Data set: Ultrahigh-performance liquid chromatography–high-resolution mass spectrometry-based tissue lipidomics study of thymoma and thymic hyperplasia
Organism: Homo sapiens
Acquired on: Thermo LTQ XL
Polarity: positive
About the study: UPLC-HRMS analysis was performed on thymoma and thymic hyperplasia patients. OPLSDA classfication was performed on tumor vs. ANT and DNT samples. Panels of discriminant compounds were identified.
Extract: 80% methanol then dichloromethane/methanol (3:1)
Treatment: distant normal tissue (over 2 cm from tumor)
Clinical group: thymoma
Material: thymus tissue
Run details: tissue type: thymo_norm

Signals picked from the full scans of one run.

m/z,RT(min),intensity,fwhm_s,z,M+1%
182.081,0.55,5.6e4,7,-,-
268.180,0.55,4.9e4,5,-,-
310.912,0.55,4.7e4,4,-,-
198.708,0.55,4.4e4,15,-,-
136.061,0.55,4.4e4,5,-,-
232.154,0.55,4.3e4,6,-,-
565.359,0.55,4.2e4,5,-,-
172.133,0.55,4.2e4,6,-,-
370.161,0.55,4.0e4,6,-,-
244.144,0.55,3.7e4,4,-,-
525.292,0.55,3.3e4,5,-,-
652.407,0.55,3.0e4,7,-,-
446.884,0.55,3.0e4,4,-,-
794.824,0.55,2.8e4,15,-,-
524.259,0.55,2.4e4,6,-,-
566.268,0.55,2.3e4,8,-,-
400.166,0.55,1.8e4,8,-,-
439.153,0.55,1.8e4,5,-,-
188.127,0.55,1.7e4,7,-,-
196.154,0.55,1.6e4,8,-,-
580.249,0.55,1.5e4,7,-,-
154.058,0.55,1.4e4,4,-,-
190.911,0.56,7.5e4,5,-,-
388.266,0.56,7.4e4,6,-,-
275.211,0.56,4.8e4,4,-,-
261.137,0.56,4.5e4,5,-,-
448.230,0.56,4.1e4,3,-,-
146.117,0.56,3.8e4,6,-,-
340.157,0.56,3.6e4,5,-,-
344.250,0.56,3.6e4,6,-,-
439.189,0.56,3.5e4,5,1,47
541.210,0.56,3.5e4,5,-,-
432.292,0.56,3.4e4,5,-,-
371.226,0.56,2.8e4,5,-,-
306.263,0.56,2.3e4,5,-,-
585.294,0.56,2.2e4,7,-,-
550.274,0.56,2.1e4,8,-,-
112.086,0.56,2.0e4,4,-,-
569.312,0.56,1.9e4,5,-,-
133.060,0.56,1.9e4,5,-,-
215.125,0.56,1.8e4,3,-,-
629.311,0.56,1.5e4,6,-,-
415.250,0.56,1.5e4,4,-,-
314.099,0.56,1.3e4,7,-,-
564.253,0.56,1.2e4,4,-,-
490.277,0.57,8.6e4,4,-,-
516.329,0.57,7.1e4,4,-,-
288.253,0.57,3.9e4,5,-,-
528.290,0.57,3.7e4,6,-,-
344.240,0.57,3.5e4,6,-,-
273.167,0.57,3.4e4,4,-,-
388.269,0.57,2.6e4,6,-,-
150.058,0.57,2.6e4,5,-,-
106.049,0.57,2.2e4,6,-,-
552.289,0.57,1.9e4,4,-,-
127.122,0.57,1.3e4,6,-,-
510.279,0.59,4.6e4,6,1,53
120.065,0.59,4.4e4,7,-,-
476.261,0.59,3.6e4,5,-,-
770.386,0.59,3.1e4,5,-,-
550.311,0.59,2.9e4,6,-,-
526.274,0.59,2.9e4,5,-,-
790.379,0.59,2.7e4,4,-,-
498.243,0.59,2.5e4,7,-,-
283.169,0.59,2.4e4,5,-,-
186.148,0.59,1.9e4,7,-,-
570.338,0.59,1.5e4,4,-,-
106.950,0.59,1.5e4,4,-,-
327.193,0.59,1.5e4,5,-,-
158.117,0.59,1.1e4,11,-,-
508.264,0.60,6.9e4,6,-,-
228.196,0.60,2.8e4,4,-,-
198.712,0.60,2.2e4,12,-,-
546.303,0.60,1.9e4,7,-,-
552.326,0.60,1.6e4,4,-,-
188.175,0.60,1.3e4,11,-,-
583.276,0.60,1.2e4,6,-,-
522.244,0.60,1.1e4,4,-,-
198.705,0.62,3.1e4,11,-,-
432.187,0.62,2.7e4,6,-,-
432.180,0.62,2.5e4,6,-,-
241.476,0.62,1.4e4,7,-,-
433.250,0.63,5.1e4,10,-,-
710.456,0.63,4.5e4,5,1,44
870.368,0.63,4.4e4,4,-,-
274.236,0.63,3.4e4,8,-,-
534.279,0.63,3.4e4,8,-,-
516.269,0.63,3.0e4,9,-,-
534.316,0.63,2.5e4,6,-,-
312.253,0.63,2.5e4,9,-,-
274.215,0.63,2.3e4,4,-,-
292.226,0.63,1.1e4,10,-,-
851.393,0.65,7.3e4,7,1,42
273.493,0.65,4.6e4,11,-,-
406.351,0.65,3.9e4,6,-,-
483.247,0.65,2.7e4,7,-,-
274.711,0.65,2.3e4,5,-,-
135.080,0.65,2.2e4,4,-,-
965.895,0.65,1.8e4,7,-,-
618.174,0.65,1.8e4,6,-,-
